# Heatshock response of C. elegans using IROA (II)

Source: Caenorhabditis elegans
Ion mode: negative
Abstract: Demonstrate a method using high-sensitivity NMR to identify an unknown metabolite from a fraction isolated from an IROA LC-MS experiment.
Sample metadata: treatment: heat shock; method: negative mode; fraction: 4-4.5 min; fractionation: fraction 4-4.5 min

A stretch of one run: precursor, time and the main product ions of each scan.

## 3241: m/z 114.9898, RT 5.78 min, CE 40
> mz[68.9956] = 100
> mz[69.9989] = 3
> mz[71.0502] = 3
> mz[72.0456] = 5
> mz[84.9908] = 13
> mz[98.0251] = 5
> mz[99.9263] = 7
> mz[102.9893] = 4
> mz[112.9854] = 7

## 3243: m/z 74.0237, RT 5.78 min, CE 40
> mz[56.0022] = 1
> mz[56.0130] = 6
> mz[72.0080] = 1
> mz[72.0171] = 7
> mz[74.0238] = 100

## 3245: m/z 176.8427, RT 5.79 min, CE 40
> mz[118.9659] = 46
> mz[146.9608] = 100
> mz[147.9641] = 5
> mz[176.8428] = 27

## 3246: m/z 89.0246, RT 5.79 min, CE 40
> mz[55.6436] = 4
> mz[59.0138] = 3
> mz[66.8014] = 3
> mz[77.6527] = 3
> mz[89.0246] = 100

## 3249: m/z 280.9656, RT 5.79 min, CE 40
> mz[73.0296] = 13
> mz[86.9865] = 83
> mz[108.9889] = 56
> mz[124.1237] = 10
> mz[134.8650] = 11
> mz[138.0483] = 10
> mz[152.9782] = 51
> mz[168.9889] = 100
> mz[228.9484] = 10

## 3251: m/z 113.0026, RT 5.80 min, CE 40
> mz[68.9955] = 100
> mz[84.9910] = 14

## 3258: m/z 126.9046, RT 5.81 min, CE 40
> mz[80.9939] = 1
> mz[82.9896] = 28
> mz[83.0503] = 4
> mz[84.9852] = 6
> mz[98.9849] = 1
> mz[126.9047] = 100

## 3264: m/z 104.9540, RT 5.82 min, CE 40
> mz[61.9882] = 5
> mz[65.0144] = 6
> mz[73.0296] = 6
> mz[87.9256] = 35
> mz[102.9760] = 100

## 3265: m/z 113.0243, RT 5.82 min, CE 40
> mz[68.9956] = 100
> mz[84.9908] = 9

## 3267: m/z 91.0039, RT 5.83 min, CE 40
> mz[56.3180] = 10
> mz[59.5220] = 9
> mz[67.0550] = 9
> mz[76.1062] = 10
> mz[89.0247] = 100

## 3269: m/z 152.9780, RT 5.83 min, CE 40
> mz[64.9986] = 12
> mz[66.9943] = 21
> mz[108.9887] = 36
> mz[110.9844] = 100
> mz[152.9782] = 3

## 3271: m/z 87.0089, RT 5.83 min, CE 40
> mz[55.6213] = 9
> mz[84.3625] = 10
> mz[85.1337] = 11
> mz[87.0089] = 100

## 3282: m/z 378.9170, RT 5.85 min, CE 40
> mz[78.9591] = 8
> mz[112.9857] = 2
> mz[146.9608] = 56
> mz[174.9555] = 100
> mz[175.9582] = 2

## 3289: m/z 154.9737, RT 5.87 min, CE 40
> mz[64.9985] = 3
> mz[66.9943] = 25
> mz[89.0248] = 2
> mz[108.9888] = 8
> mz[110.9844] = 100
> mz[154.9738] = 10

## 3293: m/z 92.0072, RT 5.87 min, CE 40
> mz[68.0888] = 100
> mz[74.6611] = 78
> mz[87.7158] = 95

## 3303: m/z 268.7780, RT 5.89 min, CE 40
> mz[112.9400] = 2
> mz[126.9047] = 100
> mz[268.7782] = 21

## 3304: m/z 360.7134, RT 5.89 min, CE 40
> mz[78.9591] = 4
> mz[91.0576] = 2
> mz[119.8483] = 2
> mz[126.9047] = 100
> mz[146.9605] = 4
> mz[174.9549] = 8
> mz[264.7110] = 2
> mz[360.7123] = 23

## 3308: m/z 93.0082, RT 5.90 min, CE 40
> mz[63.9955] = 38
> mz[65.9984] = 100
> mz[74.8799] = 37
> mz[75.0073] = 39

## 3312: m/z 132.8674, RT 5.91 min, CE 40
> mz[102.9893] = 1
> mz[107.0365] = 1
> mz[131.0719] = 1
> mz[132.8675] = 100

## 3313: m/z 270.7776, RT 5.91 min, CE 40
> mz[126.9047] = 100
> mz[268.7778] = 7
> mz[270.7773] = 30

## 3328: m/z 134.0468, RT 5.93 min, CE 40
> mz[92.0256] = 11
> mz[92.0508] = 10
> mz[107.0364] = 13
> mz[134.0469] = 100

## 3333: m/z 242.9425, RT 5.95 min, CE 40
> mz[118.9659] = 6
> mz[146.9608] = 100
> mz[147.9641] = 2
> mz[174.9556] = 23
> mz[189.0080] = 2

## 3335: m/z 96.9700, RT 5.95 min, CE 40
> mz[78.9591] = 100
> mz[96.9700] = 19

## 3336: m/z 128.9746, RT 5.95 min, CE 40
> mz[61.9881] = 97
> mz[82.9896] = 24
> mz[83.0503] = 2
> mz[84.9853] = 100
> mz[85.0296] = 2
> mz[98.9848] = 2
> mz[126.9047] = 83
> mz[128.9747] = 18

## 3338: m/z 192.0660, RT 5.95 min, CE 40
> mz[61.9881] = 4
> mz[87.9255] = 33
> mz[90.9338] = 5
> mz[102.9492] = 100
> mz[103.9206] = 24
> mz[103.9490] = 3
> mz[105.9363] = 4
> mz[119.9149] = 3
> mz[123.9458] = 3
> mz[146.9384] = 7
> mz[147.0447] = 2

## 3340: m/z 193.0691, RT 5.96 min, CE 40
> mz[61.9880] = 22
> mz[82.9896] = 18
> mz[87.9255] = 34
> mz[90.9339] = 25
> mz[92.9296] = 10
> mz[102.9492] = 100
> mz[103.9204] = 22
> mz[103.9500] = 12
> mz[104.9096] = 8
> mz[105.9360] = 4
> mz[119.0724] = 3
> mz[126.9050] = 30
> mz[126.9790] = 12
> mz[127.0762] = 8
> mz[146.9378] = 4
> mz[147.0448] = 21
> mz[148.0486] = 3
> mz[167.0688] = 3

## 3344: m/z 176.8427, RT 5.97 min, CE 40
> mz[118.9660] = 48
> mz[146.9608] = 100
> mz[147.9646] = 4
> mz[176.8429] = 29

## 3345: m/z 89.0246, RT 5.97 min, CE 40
> mz[59.0137] = 3
> mz[78.0769] = 3
> mz[85.9136] = 3
> mz[89.0247] = 100

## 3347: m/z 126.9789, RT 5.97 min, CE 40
> mz[82.9896] = 100
> mz[83.0503] = 15
> mz[84.9853] = 59
> mz[98.9850] = 3
> mz[126.9789] = 14

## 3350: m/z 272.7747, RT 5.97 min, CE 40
> mz[126.9048] = 100
> mz[270.7769] = 18
> mz[272.7756] = 16

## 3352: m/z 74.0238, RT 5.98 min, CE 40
> mz[56.0131] = 5
> mz[72.0171] = 9
> mz[74.0238] = 100

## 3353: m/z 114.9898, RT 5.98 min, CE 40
> mz[68.9956] = 100
> mz[69.9991] = 3
> mz[71.0502] = 3
> mz[72.0455] = 4
> mz[84.9909] = 14
> mz[98.0254] = 4
> mz[99.9262] = 8
> mz[102.9892] = 3
> mz[112.9858] = 7

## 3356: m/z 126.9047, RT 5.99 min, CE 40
> mz[59.0135] = 1
> mz[80.9940] = 1
> mz[81.0350] = 1
> mz[82.9895] = 25
> mz[83.0503] = 4
> mz[84.9853] = 5
> mz[98.9849] = 2
> mz[126.9047] = 100

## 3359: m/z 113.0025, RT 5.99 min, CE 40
> mz[68.9955] = 100
> mz[84.9909] = 11

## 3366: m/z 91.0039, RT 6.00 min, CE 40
> mz[55.9873] = 8
> mz[59.8302] = 8
> mz[62.1398] = 9
> mz[67.5730] = 9
> mz[75.2397] = 10
> mz[79.4429] = 8
> mz[80.2785] = 9
> mz[88.0948] = 8
> mz[89.0248] = 100

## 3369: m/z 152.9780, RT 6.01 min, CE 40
> mz[64.9986] = 10
> mz[66.9943] = 21
> mz[108.9888] = 33
> mz[110.9844] = 100
> mz[152.9784] = 2

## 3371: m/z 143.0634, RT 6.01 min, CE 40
> mz[83.0504] = 2
> mz[85.9301] = 2
> mz[87.0091] = 2
> mz[88.0406] = 4
> mz[97.0678] = 29
> mz[98.0712] = 100
> mz[98.9074] = 4
> mz[99.0553] = 6
> mz[100.9052] = 2
> mz[100.9537] = 3
> mz[143.0633] = 15

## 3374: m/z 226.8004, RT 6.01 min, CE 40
> mz[61.9881] = 100
> mz[78.9590] = 10
> mz[91.0508] = 8
> mz[98.0713] = 6
> mz[102.9893] = 6
> mz[114.9885] = 9
> mz[126.9045] = 16
> mz[130.9834] = 42
> mz[131.9843] = 9
> mz[136.9319] = 5
> mz[142.0602] = 2
> mz[143.0635] = 7
> mz[152.1018] = 2
> mz[158.9779] = 10
> mz[164.9266] = 6
> mz[181.9454] = 3
> mz[224.8025] = 7
> mz[226.8006] = 17

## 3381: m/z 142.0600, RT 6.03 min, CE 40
> mz[96.0644] = 4
> mz[97.0678] = 30
> mz[98.0712] = 100
> mz[142.0602] = 6

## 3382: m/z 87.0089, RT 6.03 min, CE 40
> mz[54.4617] = 11
> mz[58.2998] = 12
> mz[75.4262] = 11
> mz[77.8621] = 11
> mz[77.8672] = 13
> mz[87.0091] = 100

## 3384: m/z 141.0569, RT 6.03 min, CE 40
> mz[96.0644] = 12
> mz[97.0678] = 78
> mz[98.0712] = 100
> mz[98.9073] = 3
> mz[141.0568] = 3

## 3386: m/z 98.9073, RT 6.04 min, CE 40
> mz[71.0138] = 5
> mz[78.9591] = 100
> mz[96.9605] = 19
> mz[96.9701] = 16
> mz[97.0678] = 6
> mz[98.9073] = 43

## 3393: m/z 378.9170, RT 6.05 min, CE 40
> mz[78.9591] = 8
> mz[136.0399] = 4
> mz[146.9608] = 52
> mz[174.9556] = 100
> mz[175.9593] = 4
> mz[198.9984] = 4

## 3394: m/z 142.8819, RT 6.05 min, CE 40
> mz[96.0645] = 2
> mz[97.0678] = 29
> mz[98.0712] = 100

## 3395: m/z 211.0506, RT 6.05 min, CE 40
> mz[97.0678] = 23
> mz[98.0712] = 76
> mz[142.0602] = 33
> mz[143.0635] = 100

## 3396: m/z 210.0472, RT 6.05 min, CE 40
> mz[96.0644] = 4
> mz[97.0678] = 23
> mz[98.0712] = 80
> mz[141.0569] = 6
> mz[142.0601] = 39
> mz[143.0635] = 100

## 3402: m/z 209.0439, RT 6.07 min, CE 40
> mz[87.9255] = 10
> mz[96.0644] = 6
> mz[97.0678] = 34
> mz[98.0712] = 71
> mz[103.9206] = 7
> mz[106.9238] = 2
> mz[120.9389] = 6
> mz[141.0570] = 11
> mz[142.0601] = 53
> mz[143.0635] = 100

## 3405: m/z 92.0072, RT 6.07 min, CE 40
> mz[51.6390] = 66
> mz[71.3885] = 100
> mz[75.9022] = 64
> mz[78.4354] = 71

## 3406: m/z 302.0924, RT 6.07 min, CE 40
> mz[92.0508] = 53
> mz[93.0543] = 20
> mz[97.0298] = 5
> mz[97.0676] = 11
> mz[98.0711] = 66
> mz[102.9760] = 19
> mz[103.9208] = 7
> mz[136.0402] = 75
> mz[136.9322] = 11
> mz[137.0429] = 25
> mz[138.0466] = 6
> mz[140.9396] = 5
> mz[142.0607] = 34
> mz[143.0635] = 100
> mz[164.9265] = 22
> mz[166.9243] = 8
> mz[191.9748] = 6
> mz[261.9371] = 5

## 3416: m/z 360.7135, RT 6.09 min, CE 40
> mz[58.0052] = 3
> mz[85.1135] = 2
> mz[126.9048] = 100
> mz[146.9606] = 6
> mz[149.1377] = 3
> mz[164.9270] = 4
> mz[174.9560] = 7
> mz[360.7129] = 18

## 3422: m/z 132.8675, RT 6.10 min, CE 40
> mz[102.9889] = 1
> mz[107.0364] = 1
> mz[131.0715] = 1
> mz[132.8675] = 100

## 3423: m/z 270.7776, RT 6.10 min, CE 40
> mz[126.9047] = 100
> mz[136.0401] = 2
> mz[268.7780] = 5
> mz[270.7773] = 32

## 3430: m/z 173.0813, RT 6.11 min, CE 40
> mz[118.9659] = 37
> mz[146.9608] = 100
> mz[156.0749] = 2

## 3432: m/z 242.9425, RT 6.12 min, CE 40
> mz[118.9660] = 6
> mz[146.9608] = 100
> mz[147.9642] = 2
> mz[174.9556] = 21
> mz[189.0075] = 2

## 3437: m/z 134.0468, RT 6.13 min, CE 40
> mz[92.0258] = 3
> mz[92.0509] = 100
> mz[107.0365] = 2
> mz[134.0468] = 28

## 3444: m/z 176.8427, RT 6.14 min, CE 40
> mz[118.9659] = 50
> mz[133.9533] = 3
> mz[146.9608] = 100
> mz[147.9643] = 5
> mz[176.8428] = 27

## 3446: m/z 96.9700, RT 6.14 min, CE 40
> mz[78.9591] = 100
> mz[96.9700] = 19

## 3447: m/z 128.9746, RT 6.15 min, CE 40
> mz[61.9881] = 92
> mz[82.9896] = 24
> mz[83.0505] = 2
> mz[84.9853] = 100
> mz[85.0296] = 2
> mz[102.9891] = 4
> mz[111.0453] = 4
> mz[126.9048] = 73
> mz[128.9747] = 19

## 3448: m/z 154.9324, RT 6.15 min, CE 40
> mz[64.9986] = 3
> mz[66.9943] = 27
> mz[108.9888] = 9
> mz[110.9844] = 100

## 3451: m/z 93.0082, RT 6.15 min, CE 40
> mz[65.9985] = 100
> mz[69.0464] = 69
> mz[93.0098] = 83
